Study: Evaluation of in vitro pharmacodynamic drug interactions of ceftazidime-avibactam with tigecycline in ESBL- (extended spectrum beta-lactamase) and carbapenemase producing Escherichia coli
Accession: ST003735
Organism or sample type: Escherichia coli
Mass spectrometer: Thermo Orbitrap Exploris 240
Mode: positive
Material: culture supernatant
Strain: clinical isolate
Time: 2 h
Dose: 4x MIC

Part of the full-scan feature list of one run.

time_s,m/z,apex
653,85.047,5.8e5
653,290.134,5.7e5
654,267.101,4.8e6
654,148.065,1.4e6
654,414.198,1.4e6
655,343.172,2.1e6
655,297.108,1.3e6
655,148.035,1.3e6
655,85.028,1.0e6
656,556.319,1.2e6
656,228.417,7.0e5
656,296.188,6.8e5
657,345.224,6.8e6
657,218.125,3.9e6
657,290.204,9.2e5
657,288.189,8.7e5
658,299.100,1.5e6
658,131.034,1.5e6
658,153.077,1.5e6
658,451.266,6.7e5
659,476.282,1.3e6
659,295.178,9.5e5
659,277.154,7.5e5
659,65.049,5.8e5
659,201.123,5.7e5
660,129.102,2.1e6
660,84.080,1.8e6
660,502.298,1.1e6
660,148.085,1.0e6
661,243.170,5.7e6
661,261.194,3.3e6
661,519.386,1.8e6
661,244.129,1.1e6
661,282.179,8.4e5
661,84.079,1.6e6
661,106.050,9.5e5
661,416.177,7.2e5
662,177.087,2.8e6
662,361.700,1.3e6
662,456.208,1.1e6
